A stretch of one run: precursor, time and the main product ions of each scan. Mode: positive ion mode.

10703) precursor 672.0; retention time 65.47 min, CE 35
|mz|Abund|
|---|---|
|653.4|100|
|636.5|65|
|627.2|60|
|639.8|41|
|582.5|37|
|363.3|35|
|410.3|32|
|381.0|30|
|465.3|29|
|615.9|29|
|565.3|24|
|369.4|24|
|250.9|23|
|555.4|22|
|423.4|21|
|442.2|18|
|388.4|18|
|471.3|17|
|279.8|17|
|269.1|16|
|620.9|16|
|441.3|14|
|499.7|13|
|235.2|13|
|469.3|12|
|252.1|12|
|539.6|12|
|425.1|12|

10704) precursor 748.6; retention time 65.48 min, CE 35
|mz|Abund|
|---|---|
|730.1|100|
|557.2|37|
|652.9|17|
|372.3|14|
|734.1|13|
|712.2|12|
|667.2|12|
|541.6|9|
|660.4|9|
|635.4|8|
|401.4|7|
|731.0|4|
|521.5|4|
|419.1|3|

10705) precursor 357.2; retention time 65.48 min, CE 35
|mz|Abund|
|---|---|
|341.2|100|
|271.1|8|
|323.4|8|
|251.3|7|
|315.3|5|
|268.7|4|
|317.7|4|
|137.0|3|
|322.8|3|
|350.7|3|
|313.2|3|
|284.9|3|
|264.6|3|
|265.5|2|
|247.2|2|
|161.0|2|
|329.9|2|
|225.0|2|

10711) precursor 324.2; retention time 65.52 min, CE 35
|mz|Abund|
|---|---|
|268.1|100|
|212.1|3|

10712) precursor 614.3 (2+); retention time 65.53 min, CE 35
|mz|Abund|
|---|---|
|409.1|100|
|582.6|100|
|397.2|79|
|570.6|78|
|497.6|73|
|467.4|72|
|596.3|67|
|393.1|60|
|425.5|56|
|442.2|54|
|411.3|52|
|1049.1|52|
|426.4|49|
|296.5|49|
|406.4|48|
|524.1|42|
|503.5|40|
|568.7|39|
|605.3|39|
|308.1|38|
|307.2|36|
|369.6|36|
|283.4|35|
|454.0|35|
|533.4|34|
|201.0|32|
|209.2|31|
|597.3|31|

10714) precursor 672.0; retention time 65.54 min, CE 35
|mz|Abund|
|---|---|
|653.3|100|
|625.6|41|
|654.2|37|
|353.3|26|
|467.8|23|
|597.1|23|
|413.3|22|
|297.1|21|
|309.3|17|
|441.3|16|
|515.5|16|
|483.4|16|
|579.0|15|
|300.9|13|
|439.2|11|
|509.5|11|
|618.1|11|
|513.4|11|
|395.2|10|
|427.1|10|
|258.4|10|
|641.5|10|
|396.1|10|
|484.4|10|
|365.2|10|
|437.4|10|
|637.5|10|
|635.1|9|

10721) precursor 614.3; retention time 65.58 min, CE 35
|mz|Abund|
|---|---|
|597.2|100|
|586.2|73|
|593.3|61|
|553.3|55|
|548.3|50|
|596.3|40|
|277.5|37|
|408.1|31|
|569.7|26|
|526.3|21|
|369.2|20|
|315.2|19|
|500.3|17|
|181.2|17|
|307.2|16|
|286.3|15|
|560.2|15|
|577.4|14|
|381.9|14|
|468.3|13|
|466.5|12|
|354.4|11|
|398.2|11|
|311.2|10|
|285.4|9|
|281.3|9|
|550.1|9|
|521.0|8|

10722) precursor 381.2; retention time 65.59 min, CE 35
|mz|Abund|
|---|---|
|363.4|100|
|262.5|8|
|362.7|8|
|307.2|7|
|293.2|6|
|321.2|6|
|209.1|5|
|345.3|5|
|364.4|5|
|323.2|4|
|372.9|4|
|239.1|4|
|250.9|4|
|335.1|3|
|237.2|3|
|337.1|3|
|372.1|3|
|309.2|2|
|249.0|2|
|353.8|2|
|360.9|2|
|269.7|2|

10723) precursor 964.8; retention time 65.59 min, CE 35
|mz|Abund|
|---|---|
|816.2|100|
|723.6|84|
|768.7|74|
|906.5|54|
|858.1|43|
|927.7|43|
|903.4|18|

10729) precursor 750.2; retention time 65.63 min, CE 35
|mz|Abund|
|---|---|
|650.2|100|
|727.3|96|
|728.4|72|
|297.2|54|
|714.5|52|
|732.7|46|
|733.5|43|
|613.4|34|
|681.4|30|
|563.3|30|
|675.3|27|
|630.5|26|
|432.3|23|
|545.5|22|
|237.1|22|
|651.5|21|
|716.5|21|
|717.4|19|
|311.3|19|
|731.4|18|
|750.5|18|
|275.1|16|
|644.0|16|
|223.1|16|
|677.4|15|
|350.3|14|
|339.1|13|
|726.0|12|

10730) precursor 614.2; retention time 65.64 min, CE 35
|mz|Abund|
|---|---|
|537.3|100|
|568.2|86|
|534.7|65|
|524.0|64|
|604.2|58|
|595.5|56|
|528.0|52|
|418.8|50|
|572.0|48|
|331.3|47|
|569.8|44|
|307.6|41|
|495.5|39|
|329.2|37|
|265.2|37|
|523.3|35|
|236.2|35|
|462.7|35|
|350.2|34|
|576.9|34|
|559.7|34|
|396.4|33|
|237.3|29|
|596.3|26|
|489.7|25|
|217.0|25|
|579.3|25|
|411.3|24|

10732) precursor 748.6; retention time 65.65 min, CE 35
|mz|Abund|
|---|---|
|730.3|100|
|731.5|20|
|567.4|17|
|587.8|17|
|430.1|13|
|525.4|13|
|601.5|11|
|634.5|9|
|448.4|8|
|372.3|6|
|687.9|6|

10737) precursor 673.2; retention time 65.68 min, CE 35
|mz|Abund|
|---|---|
|654.7|100|
|413.2|46|
|526.1|44|
|387.5|43|
|241.4|40|
|583.1|40|
|655.4|39|
|485.1|36|
|470.4|30|
|269.3|30|
|369.3|28|
|613.2|27|
|280.7|26|
|499.3|23|
|614.9|23|
|389.7|21|
|229.2|20|
|223.0|19|
|509.2|18|
|341.4|18|
|315.2|16|
|289.4|16|
|633.2|16|
|419.0|16|
|453.3|14|
|201.2|14|
|353.0|13|
|297.1|13|

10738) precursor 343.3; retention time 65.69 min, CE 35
|mz|Abund|
|---|---|
|240.2|100|
|325.2|69|
|307.3|3|

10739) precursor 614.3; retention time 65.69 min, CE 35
|mz|Abund|
|---|---|
|604.6|100|
|596.5|80|
|578.3|65|
|600.4|60|
|530.4|59|
|535.6|49|
|396.2|45|
|504.3|45|
|392.3|42|
|523.1|37|
|516.4|37|
|595.7|36|
|568.0|33|
|518.3|29|
|614.6|26|
|340.9|26|
|511.4|24|
|334.4|24|
|283.1|22|
|598.9|21|
|528.9|20|
|382.3|20|
|553.2|20|
|276.7|20|
|547.8|20|
|211.5|19|
|418.4|19|
|205.4|18|

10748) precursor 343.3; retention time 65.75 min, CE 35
|mz|Abund|
|---|---|
|240.2|100|
|325.2|61|

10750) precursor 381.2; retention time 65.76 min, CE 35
|mz|Abund|
|---|---|
|363.2|100|
|209.0|8|
|335.3|6|
|293.3|5|
|321.1|5|
|237.1|4|
|323.3|4|
|353.3|4|
|364.2|4|
|307.2|4|
|239.2|3|
|291.0|3|
|197.0|3|
|267.3|3|
|251.1|2|
|122.9|2|
|223.2|2|
|322.5|2|
|319.1|2|

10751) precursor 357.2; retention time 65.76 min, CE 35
|mz|Abund|
|---|---|
|339.2|100|
|321.3|8|
|209.1|4|
|263.3|3|
|283.1|3|
|269.2|3|

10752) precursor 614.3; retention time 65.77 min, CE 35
|mz|Abund|
|---|---|
|595.5|100|
|597.0|94|
|568.0|91|
|590.4|62|
|335.4|60|
|251.2|50|
|497.4|42|
|425.2|40|
|419.6|38|
|498.1|37|
|410.7|36|
|442.8|35|
|435.4|34|
|415.6|33|
|324.7|33|
|509.6|32|
|395.7|29|
|423.3|27|
|361.4|24|
|553.3|24|
|586.8|23|
|307.2|23|
|540.4|21|
|565.8|21|
|508.0|20|
|570.8|18|
|551.1|18|
|298.2|16|

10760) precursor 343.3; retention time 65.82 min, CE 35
|mz|Abund|
|---|---|
|240.2|100|
|325.2|81|
|307.2|3|

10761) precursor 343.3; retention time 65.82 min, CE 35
|mz|Abund|
|---|---|
|240.2|100|
|325.3|85|
|307.2|2|

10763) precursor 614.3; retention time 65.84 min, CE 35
|mz|Abund|
|---|---|
|596.1|100|
|534.8|57|
|600.0|52|
|597.1|44|
|556.4|43|
|553.4|42|
|560.5|39|
|382.4|33|
|340.0|31|
|362.2|28|
|580.8|27|
|594.8|25|
|587.8|25|
|433.3|23|
|488.6|23|
|425.3|22|
|497.9|21|
|383.4|20|
|565.3|20|
|542.7|19|
|332.2|19|
|308.9|18|
|434.4|17|
|517.4|17|
|497.2|17|
|265.3|16|
|532.6|15|
|571.8|15|

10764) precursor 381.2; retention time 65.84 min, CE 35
|mz|Abund|
|---|---|
|363.3|100|
|293.1|5|
|251.2|5|
|209.3|5|
|321.0|4|
|323.1|4|
|235.2|4|
|339.4|4|
|371.9|3|
|181.1|3|
|221.1|3|
|349.1|3|
|265.2|3|
|266.9|3|
|194.9|3|
|335.3|3|
|307.3|3|
|309.2|2|

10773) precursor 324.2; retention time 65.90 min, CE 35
|mz|Abund|
|---|---|
|268.2|100|
|212.1|3|

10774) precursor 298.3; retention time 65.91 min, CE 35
|mz|Abund|
|---|---|
|280.2|100|
|263.2|2|

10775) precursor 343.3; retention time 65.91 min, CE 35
|mz|Abund|
|---|---|
|325.3|100|
|240.2|62|
|307.1|3|

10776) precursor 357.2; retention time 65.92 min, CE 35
|mz|Abund|
|---|---|
|339.3|100|
|321.3|7|
|315.9|4|
|209.1|3|
|283.2|3|
|245.2|3|
|325.3|2|
|285.1|2|

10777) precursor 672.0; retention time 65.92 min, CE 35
|mz|Abund|
|---|---|
|653.3|100|
|397.0|37|
|625.5|34|
|581.7|25|
|635.7|22|
|370.4|21|
|415.6|20|
|281.6|20|
|421.5|19|
|439.1|19|
|298.3|18|
|393.3|16|
|583.2|16|
|563.3|15|
|341.4|15|
|515.2|15|
|571.0|14|
|610.1|13|
|473.2|12|
|309.3|12|
|407.3|12|
|353.1|11|
|634.7|11|
|654.3|9|
|541.2|9|
|283.0|9|
|344.3|9|
|569.6|9|

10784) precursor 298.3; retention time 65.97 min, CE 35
|mz|Abund|
|---|---|
|280.2|100|
|263.2|3|

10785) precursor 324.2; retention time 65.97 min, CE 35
|mz|Abund|
|---|---|
|268.2|100|
|212.1|3|

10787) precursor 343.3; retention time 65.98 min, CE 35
|mz|Abund|
|---|---|
|325.3|100|
|240.3|29|
|307.3|4|

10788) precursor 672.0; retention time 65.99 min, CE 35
|mz|Abund|
|---|---|
|613.0|100|
|653.5|80|
|611.9|56|
|655.1|48|
|596.9|42|
|465.5|37|
|539.5|34|
|467.2|34|
|423.3|33|
|613.9|29|
|528.0|28|
|569.3|28|
|265.3|26|
|521.0|23|
|367.4|21|
|567.5|21|
|410.2|19|
|497.4|19|
|211.2|19|
|640.4|19|
|519.0|17|
|311.4|17|
|455.6|16|
|471.2|16|
|625.7|15|
|325.3|15|
|390.1|14|
|375.3|14|

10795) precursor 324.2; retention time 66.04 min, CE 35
|mz|Abund|
|---|---|
|268.1|100|
|212.1|3|

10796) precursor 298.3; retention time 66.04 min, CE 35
|mz|Abund|
|---|---|
|280.3|100|
|263.3|2|

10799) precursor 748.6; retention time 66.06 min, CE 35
|mz|Abund|
|---|---|
|684.2|100|
|666.5|56|
|731.2|49|
|439.2|45|
|712.7|44|
|629.3|41|
|502.0|40|
|444.1|38|
|719.7|31|
|667.1|25|
|688.0|23|
|565.2|20|
|416.0|20|
|387.1|19|
|476.1|19|
|692.7|17|
|707.1|16|
|650.0|12|
|734.2|11|
|437.5|10|
|329.0|9|
|427.4|7|
|618.1|6|

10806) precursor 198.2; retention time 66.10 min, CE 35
|mz|Abund|
|---|---|
|82.8|100|
|97.0|97|
|121.0|66|
|80.9|55|
|107.0|53|
|94.9|47|
|114.0|42|
|110.9|41|
|93.0|38|
|68.9|35|
|180.1|33|
|125.0|27|
|128.0|27|
|100.0|24|
|163.1|23|
|78.9|21|
|71.8|21|
|85.9|19|
|156.0|15|
|139.0|14|
|66.8|13|
|109.1|13|
|70.9|11|
|135.0|11|
|124.0|8|
|152.0|8|
|142.0|8|
|170.0|7|

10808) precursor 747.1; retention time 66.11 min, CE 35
|mz|Abund|
|---|---|
|614.4|100|
|671.3|59|
|744.7|47|
|429.3|38|
|280.3|37|
|462.3|34|
|702.8|33|
|673.5|30|
|223.2|29|
|683.0|28|
|390.6|25|
|309.1|22|
|656.6|22|
|718.3|20|
|368.4|20|
|268.3|20|
|711.7|20|
|529.4|20|
|384.4|19|
|483.7|18|
|298.0|17|
|693.6|16|
|504.4|14|
|729.2|14|
|408.4|13|
|380.0|13|
|501.3|12|
|578.3|11|

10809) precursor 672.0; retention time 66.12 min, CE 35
|mz|Abund|
|---|---|
|662.5|100|
|654.5|97|
|645.5|83|
|435.6|73|
|641.9|72|
|356.2|71|
|543.1|63|
|653.4|61|
|593.8|60|
|437.5|54|
|523.2|54|
|424.4|52|
|480.1|52|
|552.3|49|
|411.3|48|
|615.4|48|
|382.3|47|
|595.8|45|
|595.1|41|
|309.3|40|
|479.3|39|
|338.3|39|
|639.1|38|
|534.3|38|
|634.4|38|
|609.2|37|
|445.4|33|
|439.3|31|

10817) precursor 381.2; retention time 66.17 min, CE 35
|mz|Abund|
|---|---|
|363.2|100|
|323.2|8|
|267.2|5|
|321.3|5|
|364.3|4|
|335.3|4|
|293.2|4|
|291.2|3|
|237.1|3|
|308.2|3|
|360.2|3|
|281.3|3|
|195.3|3|
|290.6|3|
|209.2|3|
|125.1|2|
|279.1|2|
|207.1|2|
|309.3|2|

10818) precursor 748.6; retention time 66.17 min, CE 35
|mz|Abund|
|---|---|
|730.4|100|
|652.7|65|
|628.1|54|
|633.1|49|
|728.4|47|
|383.4|43|
|718.5|41|
|553.5|34|
|687.5|34|
|690.7|29|
|731.5|27|
|316.7|23|
|712.5|19|
|557.1|17|
|620.4|15|
|251.4|10|
|589.2|10|
|474.3|10|
|725.3|10|
|630.2|8|

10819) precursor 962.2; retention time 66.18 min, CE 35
|mz|Abund|
|---|---|
|843.9|100|
|891.4|81|
|789.0|69|
|938.2|60|
|855.2|41|
|934.2|35|
|811.4|28|
|354.7|25|
|534.4|10|

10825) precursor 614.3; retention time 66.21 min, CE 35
|mz|Abund|
|---|---|
|596.6|100|
|567.8|75|
|577.7|59|
|498.2|51|
|264.8|45|
|557.2|44|
|565.6|39|
|476.4|37|
|335.0|32|
|293.4|32|
|312.2|31|
|604.7|30|
|455.3|29|
|336.2|29|
|507.3|27|
|341.9|26|
|555.1|26|
|581.8|26|
|545.4|25|
|456.0|22|
|319.0|21|
|611.3|21|
|569.0|20|
|223.8|20|
|524.1|18|
|570.5|18|
|363.1|17|
|597.3|16|

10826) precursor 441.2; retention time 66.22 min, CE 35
|mz|Abund|
|---|---|
|241.1|100|
|295.2|99|
|423.3|23|
|369.3|21|
|223.0|7|
|383.4|6|
|367.2|5|
|381.2|5|
|313.3|4|
|409.1|4|
|315.2|3|
|397.2|3|
|273.2|3|
|385.8|3|
|205.0|3|
|179.1|3|
|293.3|2|
|195.0|2|
|368.1|2|
|422.3|2|

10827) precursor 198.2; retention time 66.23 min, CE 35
|mz|Abund|
|---|---|
|97.0|100|
|82.8|91|
|80.8|60|
|68.9|59|
|94.9|57|
|107.0|46|
|121.0|45|
|128.1|44|
|111.0|43|
|114.1|38|
|92.9|36|
|180.1|31|
|100.0|28|
|78.9|26|
|86.0|24|
|156.2|19|
|163.0|19|
|71.9|18|
|66.9|17|
|108.9|17|
|70.9|16|
|125.1|14|
|135.1|14|
|139.1|11|
|124.0|11|
|95.9|11|
|181.1|9|
|122.9|9|

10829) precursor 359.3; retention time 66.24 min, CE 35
|mz|Abund|
|---|---|
|341.3|100|
|323.3|20|
|211.1|6|
|271.0|5|
|265.3|5|
|305.2|4|
|318.0|4|
|197.0|4|
|269.2|3|
|251.2|3|
|300.9|3|
|313.2|3|
|285.1|3|
|295.4|3|
|343.9|3|
|136.9|2|
|349.8|2|
|315.4|2|
|267.0|2|
|281.1|2|
|113.2|2|
|249.2|2|
|310.2|2|

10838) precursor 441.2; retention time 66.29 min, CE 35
|mz|Abund|
|---|---|
|295.2|100|
|241.2|88|
|423.1|20|
|369.2|14|
|205.1|7|
|313.3|5|
|367.3|4|
|311.0|4|
|223.1|3|
|368.0|3|
|169.1|3|
|267.1|3|
|178.9|2|
|269.1|2|

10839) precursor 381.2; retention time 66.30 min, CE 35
|mz|Abund|
|---|---|
|363.3|100|
|293.3|9|
|321.2|7|
|281.3|4|
|208.9|4|
|223.2|3|
|253.2|3|
|335.2|3|
|251.2|3|
|236.9|3|
|262.4|3|
|323.1|3|
|267.1|2|
|319.1|2|
|359.4|2|
|235.1|2|
|345.4|2|

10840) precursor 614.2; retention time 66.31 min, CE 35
|mz|Abund|
|---|---|
|596.1|100|
|578.9|52|
|534.4|40|
|542.1|39|
|567.8|37|
|269.4|32|
|525.5|29|
|415.2|29|
|473.1|27|
|383.4|26|
|524.2|24|
|467.1|24|
|335.5|22|
|570.2|22|
|508.4|20|
|568.5|20|
|569.1|18|
|551.3|18|
|236.2|18|
|466.4|18|
|490.4|18|
|605.3|16|
|360.2|16|
|565.7|16|
|225.0|15|
|255.3|15|
|307.3|15|
|583.6|15|

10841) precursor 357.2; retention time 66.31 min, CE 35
|mz|Abund|
|---|---|
|339.2|100|
|321.3|8|
|209.1|3|
|269.2|3|
|315.7|2|
|283.2|2|

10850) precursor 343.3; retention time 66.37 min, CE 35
|mz|Abund|
|---|---|
|325.2|100|
|240.3|4|
|307.2|3|

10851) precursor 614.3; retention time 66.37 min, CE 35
|mz|Abund|
|---|---|
|596.1|100|
|597.3|29|
|572.6|28|
|563.1|24|
|515.3|21|
|605.9|21|
|590.8|21|
|415.5|15|
|522.2|15|
|480.3|12|
|227.1|12|
|226.5|12|
|306.3|12|
|578.8|10|
|392.5|10|
|307.3|10|
|488.8|10|
|577.4|9|
|351.6|9|
|369.2|8|
|568.0|8|
|385.1|8|
|371.5|8|
|409.1|8|
|379.2|7|
|271.3|7|
|395.2|7|
|425.3|7|

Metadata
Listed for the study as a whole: Daucus carota, Capsicum annuum, Malus pumila, Brassica oleracea var. italica
Acquired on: LTQ-FT (Thermo Fisher Scientific)
Sample: organism: Vitis sp.; tissue: flesh of fruit; isolate: KDRI2022_SE62_KP007
Title: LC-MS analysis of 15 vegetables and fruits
